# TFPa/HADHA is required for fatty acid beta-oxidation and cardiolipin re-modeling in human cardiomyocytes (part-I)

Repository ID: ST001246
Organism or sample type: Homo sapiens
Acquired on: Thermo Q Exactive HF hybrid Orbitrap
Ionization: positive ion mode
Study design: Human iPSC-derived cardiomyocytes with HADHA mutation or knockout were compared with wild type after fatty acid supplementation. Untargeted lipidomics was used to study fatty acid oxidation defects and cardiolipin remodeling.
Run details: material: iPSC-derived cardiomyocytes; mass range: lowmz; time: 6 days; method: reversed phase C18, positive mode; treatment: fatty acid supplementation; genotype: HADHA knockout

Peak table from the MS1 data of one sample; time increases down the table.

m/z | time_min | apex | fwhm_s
343.2858 | 4.61 | 2.5e5 | 5
764.5218 | 4.62 | 2.3e6 | 10
176.1410 | 4.62 | 2.3e6 | 4
176.1460 | 4.62 | 1.5e6 | 4
738.5083 | 4.62 | 9.6e5 | 3
124.9998 | 4.62 | 8.5e5 | 4
189.1348 | 4.62 | 6.1e5 | 4
176.3919 | 4.62 | 5.2e5 | 4
176.3965 | 4.62 | 3.3e5 | 4
726.9340 | 4.63 | 5.9e5 | 4
144.1747 | 4.63 | 5.4e5 | 83
722.5479 | 4.63 | 3.4e5 | 3
703.2355 | 4.63 | 3.0e5 | 4
1065.8476 | 4.63 | 2.8e5 | 3
214.1014 | 4.63 | 8.5e5 | 5
681.3249 | 4.63 | 6.2e5 | 4
708.7310 | 4.63 | 4.9e5 | 4
189.1401 | 4.64 | 4.0e5 | 4
341.3051 | 4.64 | 3.5e5 | 3
189.3859 | 4.64 | 3.3e5 | 4
1076.8412 | 4.65 | 8.5e5 | 4
726.0601 | 4.65 | 8.4e5 | 5
878.5760 | 4.65 | 6.5e5 | 3
601.5181 | 4.65 | 8.0e5 | 3
721.5862 | 4.65 | 5.1e5 | 4
766.5302 | 4.65 | 4.4e5 | 6
861.5490 | 4.65 | 3.4e5 | 4
1103.8281 | 4.65 | 2.6e5 | 2
793.5440 | 4.66 | 3.1e5 | 4
862.6231 | 4.66 | 2.6e5 | 3
337.2735 | 4.66 | 2.3e5 | 3
265.1436 | 4.67 | 2.0e5 | 3
121.0284 | 4.67 | 1.9e5 | 4
783.5098 | 4.67 | 1.8e5 | 2
778.5358 | 4.67 | 1.9e6 | 7
551.5030 | 4.67 | 5.6e5 | 4
381.2829 | 4.67 | 2.6e5 | 6
811.5331 | 4.67 | 2.3e5 | 3
714.5431 | 4.67 | 2.3e5 | 3
798.5626 | 4.68 | 4.7e5 | 6
727.0376 | 4.68 | 4.6e5 | 2
146.0633 | 4.68 | 1.9e5 | 6
804.5512 | 4.69 | 1.3e6 | 3
828.5537 | 4.69 | 9.4e5 | 4
716.5565 | 4.69 | 2.3e5 | 3
796.5080 | 4.70 | 4.3e5 | 2
170.0964 | 4.70 | 2.8e5 | 82
283.2744 | 4.70 | 2.1e5 | 3
717.5293 | 4.71 | 8.2e5 | 3
830.5659 | 4.71 | 7.0e5 | 3
729.0220 | 4.71 | 5.8e5 | 2
787.5333 | 4.71 | 4.1e5 | 5
742.5306 | 4.71 | 3.6e5 | 5
744.4940 | 4.71 | 3.3e5 | 3
767.5366 | 4.71 | 2.0e5 | 3
765.5250 | 4.71 | 1.1e6 | 10
818.5905 | 4.71 | 7.8e5 | 6
710.5491 | 4.71 | 6.8e5 | 4
159.0110 | 4.71 | 6.4e5 | 103
653.5497 | 4.71 | 5.6e5 | 3
811.5932 | 4.71 | 5.5e5 | 6
125.1073 | 4.71 | 3.4e5 | 5
786.4780 | 4.71 | 3.3e5 | 3
752.5760 | 4.72 | 7.4e5 | 4
930.6060 | 4.72 | 7.0e5 | 3
367.2671 | 4.72 | 5.0e5 | 9
913.5810 | 4.72 | 2.1e5 | 2
214.1010 | 4.73 | 6.8e5 | 4
719.5414 | 4.73 | 2.7e5 | 3
176.6361 | 4.73 | 1.9e6 | 4
762.6000 | 4.73 | 1.6e6 | 4
176.8819 | 4.73 | 1.2e6 | 4
741.5258 | 4.73 | 1.1e6 | 5
380.2793 | 4.73 | 1.1e6 | 9
176.8868 | 4.73 | 7.3e5 | 4
786.5296 | 4.73 | 7.1e5 | 5
187.0615 | 4.73 | 5.8e5 | 8
200.0737 | 4.73 | 4.9e5 | 10
188.0546 | 4.73 | 4.0e5 | 8
187.0574 | 4.73 | 3.9e5 | 5
124.9998 | 4.73 | 3.0e5 | 3
770.5692 | 4.74 | 2.5e6 | 7
812.5433 | 4.74 | 1.8e6 | 3
392.2874 | 4.74 | 1.7e6 | 10
716.5644 | 4.74 | 1.2e6 | 3
740.5575 | 4.74 | 1.0e6 | 4
413.2660 | 4.74 | 7.3e5 | 6
365.3048 | 4.74 | 7.2e5 | 5
182.3941 | 4.74 | 7.0e5 | 3
300.1445 | 4.74 | 6.2e5 | 9
802.5959 | 4.74 | 5.7e5 | 3
340.2926 | 4.74 | 4.8e5 | 3
801.5639 | 4.74 | 4.8e5 | 5
182.3993 | 4.74 | 4.7e5 | 3
182.6451 | 4.74 | 3.4e5 | 2
738.5479 | 4.74 | 3.4e5 | 2
337.2738 | 4.74 | 3.3e5 | 3
797.5295 | 4.74 | 3.0e5 | 2
211.1934 | 4.74 | 2.8e5 | 5
301.1408 | 4.75 | 2.5e6 | 7
150.0266 | 4.75 | 1.8e6 | 35
206.0892 | 4.75 | 8.5e5 | 11
858.5262 | 4.75 | 7.7e5 | 3
736.5126 | 4.75 | 6.2e5 | 3
281.1649 | 4.75 | 5.6e5 | 10
823.5450 | 4.75 | 3.8e5 | 2
447.3472 | 4.75 | 2.8e5 | 3
156.1131 | 4.75 | 1.3e6 | 9
714.5063 | 4.75 | 1.1e6 | 3
790.5371 | 4.75 | 1.0e6 | 2
688.4918 | 4.75 | 5.7e5 | 3
135.0837 | 4.75 | 4.2e5 | 12
678.5431 | 4.75 | 3.8e5 | 3
772.5272 | 4.75 | 3.5e5 | 3
698.5570 | 4.75 | 3.3e5 | 2
752.5214 | 4.75 | 3.3e5 | 2
694.5384 | 4.75 | 3.1e5 | 2
371.2407 | 4.75 | 2.5e5 | 2
834.5913 | 4.76 | 1.4e6 | 4
236.1675 | 4.76 | 1.1e6 | 6
129.1022 | 4.76 | 5.8e5 | 10
338.2325 | 4.76 | 2.3e5 | 5
214.0774 | 4.77 | 8.0e5 | 10
217.0886 | 4.77 | 7.6e5 | 8
216.0945 | 4.77 | 6.2e5 | 7
219.0474 | 4.77 | 5.8e5 | 8
352.2482 | 4.78 | 4.5e5 | 8
492.4043 | 4.78 | 3.9e5 | 2
198.1768 | 4.78 | 2.2e5 | 5
338.3417 | 4.78 | 2.1e5 | 4
478.3889 | 4.78 | 1.0e6 | 8
436.3416 | 4.78 | 7.8e5 | 8
191.0702 | 4.78 | 5.0e5 | 5
742.5735 | 4.78 | 4.9e5 | 5
728.5597 | 4.78 | 4.6e5 | 2
587.5513 | 4.78 | 4.5e5 | 1
183.3858 | 4.79 | 2.0e6 | 5
183.3909 | 4.79 | 1.2e6 | 5
733.4798 | 4.79 | 1.2e6 | 5
156.8807 | 4.79 | 7.2e5 | 4
341.3051 | 4.79 | 4.9e5 | 2
226.1503 | 4.79 | 4.8e5 | 3
803.5989 | 4.79 | 4.3e5 | 4
156.8846 | 4.79 | 4.3e5 | 4
226.3945 | 4.79 | 4.2e5 | 3
812.6176 | 4.79 | 4.0e5 | 2
167.0339 | 4.79 | 4.0e5 | 2
157.1317 | 4.79 | 3.4e5 | 3
583.3239 | 4.79 | 3.2e5 | 3
350.2540 | 4.79 | 3.2e5 | 2
183.6412 | 4.79 | 3.0e5 | 3
752.5632 | 4.79 | 2.1e5 | 2
221.8874 | 4.79 | 2.0e5 | 2
750.5651 | 4.80 | 9.2e5 | 3
226.1435 | 4.80 | 7.1e5 | 4
755.6073 | 4.80 | 4.8e5 | 2
157.1352 | 4.80 | 2.0e5 | 2
603.2931 | 4.80 | 3.6e5 | 2
304.2070 | 4.81 | 5.9e5 | 4
930.6048 | 4.83 | 1.6e6 | 4
653.5514 | 4.83 | 1.3e6 | 2
794.0623 | 4.83 | 7.4e5 | 3
551.5039 | 4.84 | 1.6e6 | 3
232.1195 | 4.85 | 1.3e6 | 3
793.5579 | 4.85 | 8.4e5 | 3
863.5639 | 4.87 | 2.3e6 | 3
782.7030 | 4.87 | 1.4e6 | 4
124.9998 | 4.87 | 1.3e6 | 3
757.5577 | 4.87 | 3.7e5 | 3
478.3885 | 4.87 | 2.6e5 | 3
732.6135 | 4.88 | 1.2e6 | 2
366.2637 | 4.88 | 1.2e6 | 3
215.0876 | 4.88 | 5.3e5 | 11
180.1592 | 4.88 | 2.9e5 | 3
132.1382 | 4.88 | 2.6e5 | 3
830.5656 | 4.89 | 2.1e6 | 3
700.5725 | 4.89 | 1.7e6 | 4
202.1484 | 4.90 | 1.7e6 | 4
202.3933 | 4.90 | 1.4e6 | 4
814.5488 | 4.90 | 1.3e6 | 3
720.5527 | 4.90 | 1.1e6 | 4
202.3990 | 4.90 | 8.6e5 | 5
219.0475 | 4.90 | 4.5e5 | 3
190.3914 | 4.91 | 2.8e5 | 3
790.5756 | 4.92 | 7.6e5 | 3
124.9998 | 4.93 | 1.1e6 | 3
304.2076 | 4.93 | 1.2e6 | 6
758.2024 | 4.93 | 6.5e5 | 2
764.3654 | 4.94 | 1.5e6 | 4
214.0847 | 4.94 | 1.3e6 | 4
769.9077 | 4.94 | 7.8e5 | 2
1148.8398 | 4.94 | 4.3e5 | 4
769.5607 | 4.96 | 1.2e6 | 3
159.0304 | 4.97 | 4.2e5 | 2
690.5431 | 4.98 | 1.8e6 | 3
691.5462 | 4.98 | 1.3e6 | 3
770.5674 | 4.98 | 1.3e6 | 5
842.6275 | 4.98 | 5.3e5 | 3
762.6010 | 4.99 | 1.9e6 | 3
703.5744 | 5.00 | 5.5e5 | 7
